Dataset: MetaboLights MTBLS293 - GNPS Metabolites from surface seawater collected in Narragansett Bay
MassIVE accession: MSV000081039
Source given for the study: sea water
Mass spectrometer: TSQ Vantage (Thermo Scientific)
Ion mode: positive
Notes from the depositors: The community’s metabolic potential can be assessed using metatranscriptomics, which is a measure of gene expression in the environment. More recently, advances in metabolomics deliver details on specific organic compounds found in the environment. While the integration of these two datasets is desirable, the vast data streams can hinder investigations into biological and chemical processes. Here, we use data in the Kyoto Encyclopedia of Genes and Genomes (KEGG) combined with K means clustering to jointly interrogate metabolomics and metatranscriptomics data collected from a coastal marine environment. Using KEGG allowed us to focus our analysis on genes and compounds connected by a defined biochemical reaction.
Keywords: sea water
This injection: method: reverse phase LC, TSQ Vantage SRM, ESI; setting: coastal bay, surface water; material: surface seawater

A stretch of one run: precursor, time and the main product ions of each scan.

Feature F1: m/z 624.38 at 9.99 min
245.149:53 394.761:56 395.265:87 421.138:69 440.980:41 483.203:96 513.166:49 560.993:44 571.167:999 588.118:140 595.867:42 606.245:272

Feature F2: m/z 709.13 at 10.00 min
494.158:285 576.333:53 605.231:999 663.837:342 672.445:204 691.528:200

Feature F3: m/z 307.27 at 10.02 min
145.053:47 217.949:50 243.163:55 260.843:82 264.870:78 265.833:151 270.966:44 280.136:40 289.222:87 289.987:999 298.191:68 298.720:93

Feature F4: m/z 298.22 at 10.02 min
253.241:131 256.878:260 279.877:63 281.023:999

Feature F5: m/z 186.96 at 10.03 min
83.083:60 87.928:395 111.118:143 124.830:971 128.982:50 129.979:237 141.020:66 142.909:999 154.158:52 156.093:77 161.113:50 163.937:226 166.017:202 168.024:58 169.093:440 169.943:106

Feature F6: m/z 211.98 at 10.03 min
93.894:634 119.030:984 139.089:49 151.944:80 153.013:54 153.974:53 162.146:69 167.164:212 169.887:317 170.946:999 175.907:251 183.853:47 192.247:48 193.192:285 194.148:560 194.999:842 199.874:88 206.908:124

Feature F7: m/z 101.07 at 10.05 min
58.904:395 59.899:999 83.034:164 91.934:90

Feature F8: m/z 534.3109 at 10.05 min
235.034:42 412.159:49 500.008:149 517.211:275 518.136:999

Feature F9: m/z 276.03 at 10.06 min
168.004:46 197.035:112 198.971:239 219.011:64 230.198:81 233.083:78 234.884:999 252.803:54 258.052:211 259.111:175 267.110:76

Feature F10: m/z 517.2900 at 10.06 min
177.202:116 190.946:137 235.111:57 265.163:374 278.827:162 297.194:101 324.885:52 355.105:71 385.209:60 387.079:134 397.167:43 411.049:194 419.245:197 419.830:260 464.106:544 471.387:378 481.284:141 482.057:365 498.798:999 499.356:87 508.889:232

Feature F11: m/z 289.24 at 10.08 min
105.068:124 122.089:98 124.945:59 145.006:280 161.041:62 176.851:235 190.185:192 200.959:44 231.049:251 242.962:342 246.263:172 247.879:999 260.956:89 270.957:773

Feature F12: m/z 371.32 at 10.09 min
128.929:407 147.047:999 180.862:62 216.956:78 240.938:332 259.213:785 288.109:43 293.286:84 297.214:190 317.129:81 318.290:50 325.371:57 327.175:111 328.991:204 330.076:95 335.250:215 339.056:257 353.099:508 354.040:47 355.237:77

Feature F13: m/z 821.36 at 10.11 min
248.947:87 291.333:45 355.373:119 383.856:341 427.983:383 431.022:294 481.360:124 672.387:125 681.442:119 686.787:217 697.140:332 739.531:174 748.818:299 772.295:116 785.784:100 812.401:416 813.115:999

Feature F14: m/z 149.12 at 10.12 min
80.878:71 84.960:57 93.020:218 103.947:133 105.898:174 107.034:146 108.877:62 121.058:813 121.919:90 127.906:690 131.170:391 136.883:999

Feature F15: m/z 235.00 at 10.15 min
178.984:999 189.070:62 193.895:562 216.027:64 217.029:141 217.981:217

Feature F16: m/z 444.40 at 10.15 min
247.085:104 278.191:70 279.119:88 302.953:43 341.286:68 345.087:153 351.212:72 363.194:324 371.755:139 383.883:79 391.108:167 396.335:185 398.266:408 398.902:150 401.829:186 402.784:56 408.939:574 422.306:54 426.386:646 427.043:999

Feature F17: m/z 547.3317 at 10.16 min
175.032:74 177.040:545 223.238:96 265.024:80 283.173:178 309.034:125 326.219:122 326.760:95 353.075:349 371.273:269 415.406:247 441.392:105 459.400:533 485.331:65 492.825:85 501.115:84 503.177:999 510.761:96 511.392:129 515.001:84 530.246:122 538.392:127

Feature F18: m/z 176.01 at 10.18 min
69.951:49 72.880:128 86.028:110 88.865:111 118.990:340 119.922:236 128.989:178 129.869:999 132.168:239 133.022:429 133.899:583 147.171:155 148.165:214 157.986:480 159.034:767 164.161:137

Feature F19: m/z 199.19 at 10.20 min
80.898:41 82.982:43 84.005:64 97.985:58 110.951:82 121.061:54 157.963:999 181.095:237

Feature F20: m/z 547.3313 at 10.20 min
177.080:215 214.119:74 221.251:99 222.992:144 268.150:101 310.336:74 328.141:109 354.378:216 367.089:85 403.232:160 411.375:487 415.234:201 419.391:167 460.419:209 473.118:123 484.685:172 485.270:317 503.159:137 506.943:211 530.225:85 531.213:999 539.232:125

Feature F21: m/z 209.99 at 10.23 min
97.041:44 127.108:143 150.161:145 154.036:98 164.164:117 165.995:65 168.021:151 168.913:999 182.050:64 187.048:58 189.009:77 190.783:47 191.996:121 193.016:129 194.020:257

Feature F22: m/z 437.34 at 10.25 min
149.893:63 368.199:42 390.861:142 392.038:999 419.298:106

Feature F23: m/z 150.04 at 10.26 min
67.931:287 71.880:136 86.961:179 87.993:360 93.973:999 103.943:293 104.947:254 107.861:95 108.875:533 113.913:349 127.976:195 129.872:550 131.946:285 133.134:299 140.176:478 142.083:50

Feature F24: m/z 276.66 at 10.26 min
189.924:67 190.885:80 205.915:51 207.259:79 229.946:168 230.950:367 234.926:999 235.966:149 240.068:60 241.099:128 249.168:58 250.018:56 256.113:97 258.088:368 259.019:644 266.914:80

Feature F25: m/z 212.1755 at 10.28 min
84.889:184 152.118:70 154.134:434 155.087:59 167.042:221 172.104:85 179.133:137 196.104:999

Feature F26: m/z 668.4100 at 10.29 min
226.985:67 265.227:137 309.111:91 332.922:76 371.451:42 377.375:178 473.671:70 484.295:45 493.532:57 503.324:48 527.044:42 531.867:43 567.235:89 597.359:43 614.980:999 632.786:55 650.270:700 650.971:112

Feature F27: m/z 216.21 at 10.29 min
169.946:47 171.121:60 172.986:49 174.881:217 197.238:91 197.963:999 199.024:179 207.081:77

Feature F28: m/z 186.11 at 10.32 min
130.125:74 144.908:117 168.989:999

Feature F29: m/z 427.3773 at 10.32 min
128.943:534 141.090:147 233.195:104 251.126:70 253.123:105 269.144:999 287.120:648 345.168:64 379.893:64 381.977:42 391.291:204 392.023:76 409.047:49 417.679:44 418.926:52

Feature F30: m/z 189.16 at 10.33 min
129.023:42 130.959:45 131.965:69 133.016:50 146.988:160 147.880:999 161.039:78 167.973:205 171.144:170 172.112:85 174.808:55 189.161:153

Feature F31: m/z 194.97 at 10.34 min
89.054:66 133.101:60 134.957:156 137.884:47 153.847:999 177.015:103

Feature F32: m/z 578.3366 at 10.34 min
279.229:50 429.147:61 454.850:66 460.411:64 543.050:44 544.086:134 561.070:999 562.137:989

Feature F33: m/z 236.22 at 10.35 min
95.985:46 173.021:75 179.003:83 180.149:143 181.132:42 190.834:999 194.838:249 206.084:99 217.920:92 219.207:71

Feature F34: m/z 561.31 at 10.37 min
235.023:570 279.009:492 316.278:136 323.351:327 336.737:465 353.296:128 476.279:177 499.303:506 514.546:408 532.116:276 542.956:999

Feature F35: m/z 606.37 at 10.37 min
263.075:156 383.198:211 394.364:83 404.226:270 473.171:88 475.283:126 478.317:230 488.754:137 515.068:172 525.214:76 531.134:347 532.091:217 542.539:452 544.344:155 561.104:999 562.040:100 563.385:74 570.238:469 571.167:275 574.693:435 588.367:132 589.301:176

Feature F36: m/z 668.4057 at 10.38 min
223.015:403 240.118:179 266.275:158 315.945:153 351.212:543 355.196:319 488.536:339 504.309:324 528.165:219 529.444:195 532.788:310 544.237:441 554.076:210 565.961:174 572.030:162 615.203:999 616.324:804 631.033:234 649.832:412 651.377:702 652.115:274 659.657:839

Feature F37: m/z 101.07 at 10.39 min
58.947:448 59.811:999 82.902:164 89.502:73

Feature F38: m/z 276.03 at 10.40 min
196.237:67 197.009:52 198.878:999 216.123:52 217.188:43 229.781:63 232.176:56 234.887:824 244.062:202 258.046:485 258.781:913

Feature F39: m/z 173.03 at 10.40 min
131.882:999 154.995:417 155.961:586

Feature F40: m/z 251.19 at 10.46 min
101.043:46 115.041:73 116.940:999 135.119:84 158.949:44 163.120:60 174.938:752 193.185:202 195.126:54 205.082:82 210.031:133 233.108:394

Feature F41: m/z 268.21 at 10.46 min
80.968:56 102.989:94 113.952:137 156.039:81 182.191:68 194.194:175 211.898:140 213.180:121 223.044:575 231.785:45 244.904:349 250.202:999 251.007:491 252.248:114

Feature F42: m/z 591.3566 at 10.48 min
174.983:104 176.892:308 219.262:89 221.049:337 265.135:999 267.196:161 308.871:65 314.996:58 353.223:379 355.414:159 371.239:126 397.220:231 415.412:155 420.323:87 459.302:332 485.181:168 503.358:66 529.220:67 547.207:738 554.905:258 555.567:63 572.776:149

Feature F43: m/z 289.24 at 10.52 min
106.984:139 145.075:388 156.005:164 172.152:61 177.085:62 202.081:50 206.249:117 215.876:44 217.251:85 243.077:64 244.059:119 247.065:99 247.903:999 252.915:69 254.050:41 261.081:51 271.210:924 272.062:227

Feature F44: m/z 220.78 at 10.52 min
135.828:202 137.139:172 147.043:44 153.976:67 160.857:84 164.818:142 174.966:257 175.993:43 177.184:84 178.978:310 179.896:153 190.043:115 193.056:189 199.968:181 202.155:120 203.084:999 204.058:269 208.165:90

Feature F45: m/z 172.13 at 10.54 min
88.930:102 90.052:56 125.865:124 154.111:71 154.977:999

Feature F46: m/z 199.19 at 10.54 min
84.004:58 93.880:43 97.025:44 97.933:54 106.951:43 107.965:54 111.121:72 157.910:999 180.971:243 187.084:46

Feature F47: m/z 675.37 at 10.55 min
226.890:200 415.286:999 618.967:70 639.342:114 657.108:236 662.828:164

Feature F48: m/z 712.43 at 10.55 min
220.756:109 283.156:224 405.178:241 513.112:124 529.879:52 576.250:124 576.950:96 581.117:104 612.499:318 659.100:999 677.049:51 693.493:885

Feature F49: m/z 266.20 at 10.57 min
100.044:143 100.883:289 110.131:65 124.058:58 138.867:83 157.925:180 188.087:102 192.055:125 203.882:54 221.204:329 222.055:45 223.955:293 224.883:679 227.825:445 231.130:312 233.925:225 248.217:721 249.007:999 257.168:94

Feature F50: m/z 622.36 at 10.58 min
326.982:47 371.140:91 392.147:102 495.135:45 503.180:66 548.911:51 560.345:83 587.508:41 604.441:112 605.106:999 605.702:75

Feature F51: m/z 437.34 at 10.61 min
391.127:195 391.976:999 395.885:48 419.162:133 420.204:88

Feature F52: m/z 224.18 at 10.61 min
78.889:63 121.085:65 140.001:41 144.974:51 163.987:149 165.003:537 167.926:107 174.088:72 177.054:95 177.894:218 180.085:58 182.074:306 182.833:999 199.843:55 203.210:96 206.103:172 206.954:934

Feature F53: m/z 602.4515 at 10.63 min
194.787:184 212.264:999 244.110:68 358.405:134 369.125:60 424.384:343 512.449:51 513.521:273 582.126:130 584.388:215 584.976:78

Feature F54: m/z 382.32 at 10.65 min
212.125:999 216.951:41 239.070:54 249.123:42 319.064:41 335.757:47 336.332:43 337.714:72 339.845:108 340.937:141 347.101:68 356.234:42 364.049:234 364.964:168 373.284:56

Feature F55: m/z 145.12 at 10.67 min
72.012:103 72.900:99 83.039:47 87.874:42 100.860:58 103.921:999 106.951:51 108.948:127 115.896:221 127.078:143 135.968:397

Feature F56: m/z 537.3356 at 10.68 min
152.120:58 212.248:999 281.277:41 330.170:51 362.092:49 380.090:69 422.507:143 433.785:48 446.842:60 482.702:44 494.350:146 502.183:215 519.264:116 519.935:158 520.633:125

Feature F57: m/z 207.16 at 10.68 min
72.952:462 88.922:42 116.908:209 131.046:999 148.948:69 151.070:84 160.971:61 164.885:69 174.954:100 189.150:594

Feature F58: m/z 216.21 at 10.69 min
169.976:65 171.010:49 174.880:242 197.911:999 198.931:71

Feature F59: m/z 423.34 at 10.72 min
180.784:51 181.866:57 196.007:115 211.002:273 227.201:77 231.111:96 310.989:196 341.002:217 354.923:101 365.451:79 385.332:94 386.228:253 387.257:243 387.929:134 403.081:82 403.660:93 404.195:60 404.905:999 405.748:195 406.277:297 413.863:584 414.883:887

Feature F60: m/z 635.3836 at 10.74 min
265.078:240 308.943:54 353.087:109 355.305:275 397.092:589 415.450:55 494.244:109 503.458:99 506.504:137 515.483:215 528.696:167 535.343:304 543.874:140 547.464:104 558.823:238 560.407:94 590.922:413 591.445:78 592.174:143 600.078:110 617.229:999

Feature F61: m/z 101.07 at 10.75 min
54.984:49 58.947:476 59.912:999 73.019:109

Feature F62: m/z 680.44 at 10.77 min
327.209:51 371.088:248 397.055:216 441.205:45 464.039:153 486.116:78 591.135:257 621.392:233 622.201:73 635.101:999

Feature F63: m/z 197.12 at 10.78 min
135.017:532 160.963:128 178.980:999
